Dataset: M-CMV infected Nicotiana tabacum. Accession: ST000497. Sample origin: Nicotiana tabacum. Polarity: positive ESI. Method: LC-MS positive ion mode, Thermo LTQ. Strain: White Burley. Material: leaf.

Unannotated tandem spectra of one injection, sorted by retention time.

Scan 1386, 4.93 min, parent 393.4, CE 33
361.4: 999
362.4: 164

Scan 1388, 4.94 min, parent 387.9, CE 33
199.2: 112
244.1: 79
263.3: 102
269.2: 308
270.2: 117
285.2: 88
287.0: 409
297.3: 81
319.3: 98
329.4: 75
341.3: 144
343.2: 93
349.4: 101
351.2: 425
352.2: 264
353.2: 145
355.3: 226
356.4: 195
367.1: 77
369.1: 999
370.2: 401
371.3: 660

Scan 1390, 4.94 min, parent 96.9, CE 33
68.9: 10
96.8: 999

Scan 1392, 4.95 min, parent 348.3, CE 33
195.0: 144
213.0: 999
295.3: 149
313.0: 110

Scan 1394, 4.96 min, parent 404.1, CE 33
387.2: 999

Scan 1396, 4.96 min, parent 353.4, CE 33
235.3: 83
317.4: 62
318.2: 33
324.3: 118
325.3: 999
326.4: 289
334.8: 64
335.4: 222
336.4: 59

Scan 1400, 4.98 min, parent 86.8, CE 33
68.9: 12
86.8: 999

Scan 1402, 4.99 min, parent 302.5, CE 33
87.9: 34
101.9: 53
106.0: 77
258.3: 56
284.2: 999
285.4: 198

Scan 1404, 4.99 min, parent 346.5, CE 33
284.3: 999
285.3: 209
328.5: 114
329.4: 39

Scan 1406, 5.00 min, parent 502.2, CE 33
172.9: 34
189.1: 31
203.1: 37
207.1: 44
213.2: 44
229.2: 65
259.4: 37
269.3: 305
286.5: 61
287.3: 553
304.8: 156
305.4: 999
413.5: 34
431.3: 49
433.0: 33
449.4: 241
467.3: 134
469.5: 43
470.5: 32
483.4: 148
484.5: 70
485.6: 35

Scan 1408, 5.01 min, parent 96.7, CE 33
55.0: 7
96.9: 999

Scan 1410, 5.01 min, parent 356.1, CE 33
161.1: 81
195.1: 101
197.0: 999
221.2: 44
285.2: 43
303.2: 165
309.3: 48
313.3: 36
320.7: 96
321.3: 194
323.2: 45
325.3: 36
337.4: 260
338.1: 633
339.2: 41

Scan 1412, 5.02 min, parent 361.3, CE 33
219.1: 999
220.2: 116
298.3: 37
315.2: 32
342.6: 72
343.3: 807
344.4: 191

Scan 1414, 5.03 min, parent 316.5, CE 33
101.9: 37
105.8: 75
272.3: 55
298.4: 999
299.5: 200

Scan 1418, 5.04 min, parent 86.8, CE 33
85.9: 614
87.0: 999

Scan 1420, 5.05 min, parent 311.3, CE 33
237.1: 277
255.2: 447
293.1: 999
294.1: 41

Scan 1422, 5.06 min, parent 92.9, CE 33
60.9: 165
64.0: 7
74.9: 28
93.0: 999

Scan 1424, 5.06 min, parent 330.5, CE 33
102.0: 31
105.9: 58
276.3: 44
286.4: 58
294.1: 106
312.4: 999
313.4: 254

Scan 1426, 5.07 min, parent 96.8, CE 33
95.8: 999
96.8: 524

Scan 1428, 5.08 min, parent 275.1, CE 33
119.0: 150
123.1: 84
133.1: 82
135.2: 64
137.0: 69
157.1: 61
159.1: 96
173.1: 233
175.1: 50
183.2: 96
187.1: 88
191.2: 100
197.1: 67
199.0: 119
201.1: 105
213.2: 183
215.3: 54
217.2: 77
219.2: 66
239.2: 388
256.5: 111
257.2: 999

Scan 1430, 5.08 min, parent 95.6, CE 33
94.9: 297
95.8: 999

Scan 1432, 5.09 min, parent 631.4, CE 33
381.2: 47
469.3: 999
470.3: 220

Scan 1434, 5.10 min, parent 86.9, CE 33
69.0: 7
86.9: 999

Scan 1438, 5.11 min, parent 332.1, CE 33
148.9: 137
314.3: 113
314.9: 999

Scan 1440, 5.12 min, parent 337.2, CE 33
102.1: 208
159.1: 561
166.1: 215
183.3: 231
201.1: 502
213.2: 203
265.1: 454
266.4: 389
272.4: 231
277.3: 999
283.0: 645
284.4: 225
290.4: 417
291.2: 308
301.2: 664
304.4: 507
305.2: 233
318.2: 469
319.2: 779
320.7: 448
322.5: 240
327.6: 213

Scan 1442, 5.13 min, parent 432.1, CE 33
415.1: 999

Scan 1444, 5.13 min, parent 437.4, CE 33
209.2: 71
303.1: 999
304.3: 162
377.2: 52
407.5: 93
408.4: 36
418.4: 51
419.1: 286
420.2: 50

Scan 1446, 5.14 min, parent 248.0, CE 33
231.0: 999

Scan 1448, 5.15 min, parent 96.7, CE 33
95.9: 999
96.9: 417

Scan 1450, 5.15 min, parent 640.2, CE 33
253.2: 75
341.1: 80
354.8: 125
442.4: 134
443.1: 999
478.2: 53

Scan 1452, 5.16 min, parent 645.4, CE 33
381.3: 31
483.4: 999
484.4: 200

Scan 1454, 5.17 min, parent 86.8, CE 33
86.0: 241
86.9: 999

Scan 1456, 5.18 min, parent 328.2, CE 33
121.1: 33
145.1: 30
155.0: 148
171.1: 58
173.0: 175
235.2: 93
239.3: 167
257.2: 138
275.2: 999
293.2: 388
310.4: 58

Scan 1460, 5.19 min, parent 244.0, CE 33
153.0: 147
191.1: 999
207.4: 50
208.2: 75
209.3: 65
225.4: 135
226.1: 223
227.2: 42

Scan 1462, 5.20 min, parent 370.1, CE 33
161.2: 79
195.0: 44
197.1: 505
219.1: 34
285.3: 75
302.7: 116
303.3: 999
321.3: 76
323.3: 36
333.2: 31
334.4: 67
337.3: 98
338.2: 139
339.4: 42
351.4: 88
352.4: 46
353.4: 47

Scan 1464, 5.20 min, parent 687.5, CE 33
381.3: 55
395.3: 38
483.3: 999
484.4: 201

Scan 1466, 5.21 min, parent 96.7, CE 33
95.9: 999
96.9: 343

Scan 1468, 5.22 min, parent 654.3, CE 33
253.1: 106
355.0: 188
456.4: 122
457.1: 999
492.3: 34

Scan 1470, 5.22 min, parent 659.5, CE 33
395.3: 43
497.3: 999
498.4: 208

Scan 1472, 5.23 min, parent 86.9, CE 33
86.0: 163
86.9: 999

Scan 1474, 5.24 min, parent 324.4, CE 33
100.0: 314
113.0: 89
128.0: 35
207.2: 36
220.3: 41
221.3: 100
235.3: 45
239.3: 56
243.2: 41
244.3: 74
250.3: 39
258.1: 41
261.3: 67
262.4: 62
280.4: 91
286.5: 63
287.4: 216
288.5: 196
304.5: 43
305.3: 331
306.3: 999
307.4: 140

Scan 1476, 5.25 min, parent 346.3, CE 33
177.1: 55
199.5: 49
209.1: 174
212.2: 36
231.1: 62
240.1: 117
254.2: 64
261.2: 107
300.3: 57
303.4: 97
311.3: 129
313.6: 151
315.6: 49
317.6: 89
327.5: 999
328.2: 165
329.4: 251
330.3: 66
346.4: 137

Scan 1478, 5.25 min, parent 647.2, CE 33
283.1: 39
287.3: 31
305.4: 36
306.6: 31
322.4: 90
323.4: 999
324.3: 998
465.3: 108

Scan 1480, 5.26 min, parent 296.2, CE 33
166.9: 777
222.0: 94
222.8: 999
227.0: 74
277.3: 54
278.2: 63
279.1: 37

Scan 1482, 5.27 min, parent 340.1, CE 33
137.0: 52
177.2: 97
179.2: 38
195.1: 61
203.2: 160
221.2: 69
229.3: 86
243.2: 300
259.3: 39
261.2: 559
269.3: 207
287.2: 988
303.6: 42
304.4: 101
305.3: 105
312.3: 64
321.7: 215
322.3: 999

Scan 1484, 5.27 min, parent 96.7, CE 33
95.8: 999
96.9: 296

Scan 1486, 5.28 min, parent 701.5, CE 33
395.3: 105
497.4: 999
498.5: 207
599.5: 41
683.5: 62

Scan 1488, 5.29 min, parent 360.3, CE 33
163.0: 152
343.0: 999

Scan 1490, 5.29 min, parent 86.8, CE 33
69.0: 3
69.9: 1
86.9: 999

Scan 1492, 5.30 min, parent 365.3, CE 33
243.1: 999
244.1: 126
314.8: 33

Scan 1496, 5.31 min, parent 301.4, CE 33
171.0: 72
245.2: 999
246.2: 110
255.2: 55
283.3: 100

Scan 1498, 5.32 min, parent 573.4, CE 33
249.1: 203
288.1: 199
293.3: 200
302.5: 217
375.2: 310
383.8: 490
429.2: 151
431.7: 403
433.7: 166
485.4: 511
499.7: 177
501.3: 175
506.1: 151
517.4: 155
526.4: 961
527.6: 579
530.3: 262
536.4: 424
537.5: 185
541.6: 999
542.7: 269
555.3: 805

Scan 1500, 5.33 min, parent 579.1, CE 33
301.2: 999

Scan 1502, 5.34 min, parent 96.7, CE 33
68.9: 18
97.0: 999

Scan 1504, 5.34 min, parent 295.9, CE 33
219.0: 40
221.0: 39
226.2: 31
227.1: 666
232.9: 288
235.2: 32
237.2: 37
239.0: 49
241.2: 33
249.2: 173
250.4: 126
251.1: 149
252.2: 33
259.3: 48
263.2: 224
267.4: 80
268.3: 34
277.2: 999
278.2: 141
279.2: 45
280.8: 114

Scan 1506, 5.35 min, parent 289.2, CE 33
201.2: 39
215.3: 74
229.2: 32
231.0: 93
245.3: 36
270.5: 87
271.3: 999

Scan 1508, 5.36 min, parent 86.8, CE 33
54.9: 1
69.0: 2
69.9: 1
86.8: 999

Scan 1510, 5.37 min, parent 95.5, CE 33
94.9: 123
95.9: 999

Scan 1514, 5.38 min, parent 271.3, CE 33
95.1: 116
109.0: 127
119.1: 179
121.1: 127
123.1: 147
133.1: 191
135.1: 145
145.0: 112
147.1: 360
149.1: 199
159.1: 249
161.0: 299
163.2: 228
173.0: 332
175.2: 230
177.2: 311
187.2: 548
189.3: 199
201.1: 648
215.2: 999
229.1: 410
243.3: 138

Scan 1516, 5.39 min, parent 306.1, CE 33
215.3: 31
229.2: 44
231.3: 47
269.3: 62
270.8: 69
271.4: 605
273.3: 84
287.2: 183
288.1: 259
289.3: 999
